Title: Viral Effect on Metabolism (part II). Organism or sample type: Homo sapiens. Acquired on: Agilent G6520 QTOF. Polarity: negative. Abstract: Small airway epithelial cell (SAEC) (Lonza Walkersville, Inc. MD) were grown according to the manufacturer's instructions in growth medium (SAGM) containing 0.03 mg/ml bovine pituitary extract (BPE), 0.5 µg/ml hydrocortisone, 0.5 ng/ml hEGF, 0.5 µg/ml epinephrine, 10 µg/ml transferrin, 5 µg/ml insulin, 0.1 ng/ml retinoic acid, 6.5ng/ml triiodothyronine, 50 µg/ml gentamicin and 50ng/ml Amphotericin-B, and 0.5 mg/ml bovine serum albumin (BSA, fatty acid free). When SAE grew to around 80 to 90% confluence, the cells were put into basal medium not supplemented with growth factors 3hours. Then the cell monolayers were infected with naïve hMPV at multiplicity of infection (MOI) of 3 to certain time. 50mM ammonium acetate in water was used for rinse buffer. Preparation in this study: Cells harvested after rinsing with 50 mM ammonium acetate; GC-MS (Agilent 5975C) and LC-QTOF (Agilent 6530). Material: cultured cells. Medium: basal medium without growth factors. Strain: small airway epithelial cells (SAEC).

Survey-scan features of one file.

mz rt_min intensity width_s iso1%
210.922 0.17 1.1e3 18 -
894.941 0.25 1.1e3 7 -
262.071 0.32 1.4e3 13 -
194.903 0.32 1.1e3 8 -
258.920 0.37 1.0e3 8 -
262.076 0.39 1.0e3 13 -
594.966 0.40 1.4e3 10 -
365.260 0.42 1.0e3 8 -
215.036 0.44 1.8e3 105 -
248.051 0.44 1.3e3 31 -
307.015 0.45 1.2e3 32 -
253.020 0.49 2.5e3 86 -
258.922 0.49 1.0e3 10 -
125.007 0.54 1.3e3 88 -
211.065 0.57 1.4e3 20 -
174.956 0.57 1.1e3 30 -
265.030 0.57 1.0e3 23 -
156.951 0.65 9.8e2 41 -
194.933 0.69 1.4e3 10 -
263.040 0.72 2.1e3 17 -
271.016 0.72 1.0e3 11 -
327.016 0.74 1.4e3 32 -
307.010 0.77 1.2e3 11 -
258.921 0.79 1.3e3 36 -
262.075 0.79 1.2e3 26 -
234.048 0.80 1.5e3 22 -
186.975 0.80 1.3e3 53 -
271.010 0.82 1.2e3 17 -
174.956 0.84 1.0e3 10 -
237.091 0.87 1.1e3 62 -
265.026 0.89 1.0e3 29 -
230.990 0.90 2.8e3 35 -
291.101 0.90 1.2e3 54 -
194.939 0.92 1.1e3 5 -
365.265 0.97 1.5e3 69 -
339.199 0.97 1.0e3 24 -
327.013 0.99 1.3e3 10 -
269.247 0.99 1.2e3 47 -
337.235 1.00 1.9e3 65 -
444.975 1.00 1.4e3 14 -
307.012 1.00 1.3e3 26 -
344.987 1.02 1.2e3 20 -
174.956 1.04 1.1e3 54 -
188.940 1.05 1.2e3 61 -
291.099 1.05 1.1e3 12 -
210.923 1.09 1.1e3 19 -
165.021 1.09 1.1e3 42 -
327.016 1.10 1.2e3 11 -
271.011 1.12 1.2e3 20 -
330.981 1.14 2.4e3 73 -
263.040 1.14 2.2e3 31 -
194.938 1.14 1.4e3 45 -
220.067 1.15 1.2e3 10 -
138.943 1.17 1.8e3 15 -
204.913 1.19 1.4e3 78 -
286.910 1.19 1.2e3 14 -
276.051 1.19 1.1e3 12 -
480.969 1.20 1.3e3 27 -
250.034 1.20 1.0e3 12 -
444.971 1.24 1.5e3 43 -
194.988 1.24 9.8e2 7 -
220.063 1.25 1.1e3 11 -
61.989 1.27 1.8e3 65 -
271.008 1.27 1.1e3 10 -
334.141 1.29 1.1e3 29 -
344.987 1.30 1.1e3 7 -
174.958 1.30 1.0e3 18 -
447.270 1.30 1.0e3 30 -
271.084 1.34 2.6e3 33 -
234.047 1.34 1.3e3 55 -
265.024 1.34 1.1e3 29 -
265.147 1.35 1.2e3 38 -
132.936 1.40 1.2e3 22 -
185.154 1.42 1.1e3 35 -
271.016 1.42 1.0e3 6 -
276.047 1.42 9.8e2 16 -
286.912 1.47 1.1e3 16 -
194.986 1.47 9.9e2 22 -
263.044 1.49 2.1e3 15 -
183.007 1.49 1.3e3 67 -
307.011 1.49 1.2e3 18 -
230.989 1.50 2.9e3 23 -
365.261 1.50 1.1e3 9 -
985.002 1.50 1.1e3 17 -
127.000 1.52 1.0e3 13 -
454.315 1.55 2.0e3 14 40
263.039 1.55 1.9e3 12 -
534.306 1.55 1.1e3 16 -
605.996 1.57 1.2e3 64 -
426.284 1.57 1.2e3 10 -
210.924 1.57 1.0e3 10 -
263.102 1.59 9.8e2 25 -
211.064 1.60 1.7e3 69 -
352.855 1.60 1.2e3 26 -
574.488 1.62 3.4e3 8 33
265.026 1.62 1.0e3 13 -
536.504 1.64 3.4e3 8 48
596.524 1.64 2.5e3 7 48
538.517 1.64 1.6e3 8 -
599.503 1.64 1.6e3 7 48
598.536 1.64 1.3e3 8 -
343.171 1.64 1.3e3 6 -
60.994 1.64 1.1e3 14 -
205.159 1.65 2.8e3 5 -
336.326 1.65 2.6e3 7 -
373.295 1.65 1.9e3 5 -
534.487 1.65 1.2e3 7 -
311.168 1.67 1.6e3 37 -
401.325 1.67 1.5e3 4 -
428.871 1.67 1.3e3 4 -
341.305 1.67 1.1e3 5 -
313.078 1.69 3.2e3 7 30
699.492 1.70 1.5e3 7 -
843.583 1.70 1.3e3 13 -
906.588 1.70 1.1e3 10 -
845.598 1.72 2.6e3 10 -
752.542 1.72 1.7e3 24 -
756.550 1.72 1.1e3 9 -
448.262 1.74 3.5e3 6 -
755.457 1.74 3.3e3 10 54
738.496 1.74 2.2e3 10 -
781.473 1.74 1.9e3 7 -
752.535 1.74 1.8e3 11 -
564.343 1.74 1.8e3 10 -
750.542 1.74 1.7e3 13 -
773.464 1.74 1.7e3 7 -
757.440 1.74 1.5e3 13 -
633.391 1.74 1.4e3 8 -
700.495 1.74 1.3e3 7 -
781.573 1.74 1.3e3 7 -
392.236 1.74 1.2e3 9 -
799.483 1.74 1.0e3 9 -
798.500 1.74 9.8e2 15 -
736.525 1.75 3.0e3 23 74
502.250 1.75 2.9e3 9 -
735.533 1.75 2.8e3 16 -
734.528 1.75 2.7e3 5 -
334.144 1.75 2.4e3 9 -
361.190 1.75 1.7e3 19 -
516.294 1.75 1.4e3 11 -
783.448 1.75 1.4e3 8 -
624.383 1.75 1.3e3 5 -
194.058 1.75 1.0e3 34 -
432.263 1.77 3.4e3 11 -
663.356 1.77 2.6e3 11 -
616.469 1.77 2.3e3 22 -
230.993 1.77 2.1e3 10 -
365.109 1.77 1.8e3 6 -
462.271 1.77 1.8e3 7 -
248.054 1.77 1.7e3 15 -
733.542 1.77 1.6e3 4 -
377.191 1.77 1.6e3 9 -
486.255 1.77 1.5e3 8 -
621.348 1.77 1.5e3 8 -
625.391 1.77 1.5e3 12 -
590.343 1.77 1.5e3 5 -
420.240 1.77 1.5e3 6 -
430.249 1.77 1.5e3 15 -
584.346 1.77 1.3e3 15 -
538.328 1.77 1.3e3 14 -
468.251 1.77 1.2e3 6 -
350.109 1.77 1.2e3 6 -
289.122 1.77 1.1e3 10 -
619.342 1.77 1.1e3 7 -
539.310 1.77 1.1e3 9 -
369.102 1.77 1.1e3 7 -
527.279 1.77 1.1e3 7 -
504.274 1.77 1.0e3 4 -
489.293 1.79 3.1e3 6 45
414.253 1.79 3.0e3 10 -
351.095 1.79 2.9e3 7 28
274.052 1.79 2.8e3 7 -
388.132 1.79 2.7e3 8 -
220.066 1.79 2.7e3 7 -
255.027 1.79 2.7e3 47 -
418.250 1.79 2.6e3 11 -
275.106 1.79 2.5e3 14 -
291.101 1.79 2.5e3 9 -
345.089 1.79 2.4e3 9 -
339.034 1.79 2.3e3 6 -
529.289 1.79 2.2e3 10 48
592.330 1.79 2.2e3 14 56
391.240 1.79 2.1e3 13 -
463.282 1.79 2.1e3 10 -
318.149 1.79 1.7e3 9 -
304.169 1.79 1.7e3 17 -
460.284 1.79 1.6e3 5 -
691.366 1.79 1.6e3 6 -
647.364 1.79 1.4e3 8 -
262.074 1.79 1.4e3 53 -
574.310 1.79 1.4e3 5 -
261.128 1.79 1.3e3 23 -
603.345 1.79 1.2e3 14 -
491.281 1.79 1.2e3 9 -
276.049 1.79 1.2e3 5 -
557.316 1.79 1.1e3 10 -
555.315 1.79 1.1e3 11 -
549.282 1.79 1.0e3 5 -
600.369 1.79 1.0e3 10 -
473.282 1.80 3.5e3 16 -
461.285 1.80 3.5e3 19 -
202.054 1.80 3.2e3 8 -
470.255 1.80 3.2e3 10 -
449.288 1.80 3.2e3 7 -
663.344 1.80 2.9e3 6 56
174.059 1.80 2.8e3 11 -
515.288 1.80 2.5e3 11 -
472.255 1.80 2.2e3 9 -
661.372 1.80 2.1e3 10 -
253.070 1.80 1.9e3 6 -
556.324 1.80 1.8e3 19 -
257.048 1.80 1.7e3 10 -
543.300 1.80 1.7e3 7 -
471.263 1.80 1.7e3 4 -
192.070 1.80 1.6e3 23 -
404.234 1.80 1.6e3 12 -
444.253 1.80 1.5e3 10 -
132.996 1.80 1.4e3 26 -
545.295 1.80 1.4e3 7 -
497.278 1.80 1.4e3 8 -
662.366 1.80 1.3e3 6 -
548.287 1.80 1.3e3 10 -
61.989 1.80 1.3e3 18 -
347.212 1.80 1.2e3 10 -
261.126 1.80 1.2e3 9 -
327.014 1.80 1.2e3 37 -
499.283 1.80 1.1e3 10 -
325.020 1.82 3.6e3 7 -
609.352 1.82 2.9e3 21 53
591.336 1.82 2.9e3 19 -
517.283 1.82 2.7e3 8 -
635.362 1.82 2.5e3 15 49
513.291 1.82 2.3e3 10 -
599.378 1.82 2.2e3 17 -
476.319 1.82 2.2e3 5 -
474.265 1.82 1.9e3 9 -
514.290 1.82 1.8e3 11 -
500.268 1.82 1.4e3 8 -
505.279 1.82 1.3e3 11 -
406.248 1.82 1.2e3 12 -
566.308 1.82 1.1e3 15 -
195.039 1.82 1.1e3 14 -
559.305 1.82 1.0e3 6 -
188.939 1.84 3.6e3 11 -
487.280 1.84 3.1e3 18 -
204.913 1.84 2.9e3 13 -
503.279 1.84 2.4e3 15 -
176.983 1.84 1.8e3 22 -
519.294 1.84 1.1e3 8 -
734.533 1.85 3.3e3 19 -
583.346 1.85 1.7e3 12 -
667.428 1.85 1.5e3 13 68
450.318 1.85 1.4e3 10 -
740.506 1.85 1.1e3 14 -
1062.019 1.85 1.1e3 21 -
768.527 1.85 1.0e3 14 -
544.448 1.87 1.3e3 15 -
739.502 1.87 1.2e3 13 -
669.439 1.87 1.1e3 8 -
194.939 1.87 1.0e3 11 -
576.492 1.89 1.1e3 12 -
476.333 1.90 2.3e3 11 -
537.336 1.90 1.2e3 4 -
390.253 1.92 3.6e3 19 -
780.570 1.92 2.7e3 24 -
435.284 1.92 2.6e3 16 -
738.508 1.92 2.3e3 18 -
510.487 1.92 2.1e3 19 -
672.469 1.92 1.4e3 27 -
815.556 1.92 1.3e3 15 -
697.295 1.92 1.3e3 9 -
760.551 1.92 1.2e3 5 -
624.409 1.92 1.1e3 9 -
457.277 1.92 1.1e3 10 -
580.358 1.92 1.1e3 12 -
716.540 1.92 1.1e3 8 -
420.261 1.92 1.1e3 7 -
463.300 1.94 2.6e3 9 -
365.229 1.94 1.8e3 14 -
758.563 1.94 1.6e3 14 -
583.353 1.94 1.5e3 13 -
391.250 1.94 1.4e3 15 -
460.311 1.94 1.2e3 8 -
781.563 1.94 1.2e3 15 -
494.868 1.94 1.1e3 14 -
116.999 1.94 1.0e3 68 -
870.617 1.94 9.8e2 14 -
149.010 1.95 3.5e3 13 -
490.877 1.95 3.1e3 15 -
842.586 1.95 2.8e3 17 62
492.874 1.95 2.3e3 15 -
364.236 1.95 1.2e3 16 -
784.555 1.95 1.2e3 6 -
374.297 1.95 1.1e3 7 -
439.080 1.95 1.1e3 14 -
597.525 1.97 3.5e3 16 -
240.061 1.97 3.1e3 12 -
166.047 1.97 2.8e3 22 -
269.034 1.97 2.7e3 17 -
91.023 1.97 2.3e3 10 -
750.551 1.97 2.0e3 17 52
488.889 1.97 2.0e3 17 -
594.508 1.97 1.8e3 16 46
575.492 1.97 1.8e3 16 -
599.533 1.97 1.8e3 13 -
625.503 1.97 1.7e3 12 -
347.210 1.97 1.6e3 7 -
695.313 1.97 1.5e3 11 -
267.108 1.97 1.5e3 8 -
682.588 1.97 1.5e3 20 -
387.308 1.97 1.4e3 18 -
834.588 1.97 1.4e3 20 -
167.041 1.97 1.3e3 12 -
728.524 1.97 1.3e3 12 -
733.537 1.97 1.3e3 10 -
226.988 1.97 1.2e3 12 -
652.512 1.97 1.0e3 6 -
648.627 1.99 2.6e3 30 -
759.565 1.99 2.5e3 23 -
814.557 1.99 2.4e3 19 51
706.632 1.99 2.4e3 19 61
318.902 1.99 1.9e3 15 -
60.994 1.99 1.8e3 15 -
651.517 1.99 1.7e3 15 -
150.991 1.99 1.4e3 13 -
320.900 1.99 1.4e3 12 -
381.069 1.99 1.4e3 17 -
680.580 1.99 1.2e3 10 -
669.447 1.99 1.1e3 13 -
509.474 1.99 1.1e3 15 -
742.536 1.99 1.0e3 15 -
242.176 2.00 3.1e3 18 -
297.049 2.00 3.0e3 13 -
265.253 2.00 2.3e3 17 -
241.058 2.00 1.9e3 10 -
708.644 2.00 1.8e3 18 -
830.602 2.00 1.8e3 19 -
282.252 2.00 1.5e3 20 -
279.233 2.00 1.3e3 9 -
700.537 2.00 1.3e3 14 -
240.242 2.00 1.2e3 11 -
725.510 2.00 1.2e3 16 -
339.291 2.00 1.1e3 7 -
396.346 2.00 1.1e3 17 -
808.591 2.00 1.1e3 13 -
748.537 2.00 1.0e3 16 -
618.579 2.00 1.0e3 18 -
401.323 2.02 2.9e3 17 35
342.302 2.02 2.5e3 8 -
375.308 2.02 2.0e3 18 -
699.515 2.02 1.9e3 15 -
308.295 2.02 1.2e3 11 -
403.337 2.02 1.1e3 19 -
477.345 2.02 1.1e3 11 -
407.053 2.02 1.1e3 25 -
568.492 2.02 1.1e3 19 -
445.363 2.02 1.1e3 14 -
131.035 2.02 1.0e3 26 -
508.472 2.04 2.9e3 17 -
426.875 2.04 2.8e3 14 -
432.866 2.04 2.2e3 15 -
399.310 2.04 1.8e3 21 -
161.047 2.04 1.7e3 15 -
313.276 2.04 1.7e3 11 -
1001.583 2.04 1.4e3 13 74
679.552 2.04 1.3e3 13 -
504.888 2.04 1.2e3 13 -
339.294 2.04 1.1e3 8 -
354.851 2.04 1.0e3 12 -
373.294 2.05 3.2e3 18 -
316.906 2.05 1.7e3 14 -
344.168 2.05 1.5e3 12 -
280.930 2.05 1.5e3 14 -
282.928 2.05 1.3e3 16 -
495.139 2.05 9.9e2 20 -
383.064 2.05 9.9e2 24 -
380.080 2.07 2.4e3 12 -
503.161 2.07 2.3e3 17 28
832.594 2.07 1.7e3 5 -
653.530 2.07 1.6e3 16 59
506.884 2.07 1.0e3 14 -
576.498 2.07 1.0e3 9 -
539.140 2.07 9.8e2 23 -
123.011 2.09 3.2e3 24 -
741.182 2.09 3.0e3 17 36
233.189 2.09 2.4e3 15 -
329.158 2.09 2.3e3 16 -
1069.303 2.09 2.0e3 13 44
644.595 2.09 1.6e3 23 59
366.108 2.09 1.5e3 21 -
413.199 2.09 1.3e3 12 -
254.220 2.09 1.3e3 26 -
649.630 2.09 1.2e3 30 -
704.614 2.09 1.0e3 17 -
743.169 2.10 3.3e3 17 29
133.066 2.10 2.9e3 12 -
265.111 2.10 2.4e3 14 -
385.165 2.10 2.2e3 15 -
199.170 2.10 2.0e3 30 -
115.040 2.10 1.3e3 26 -
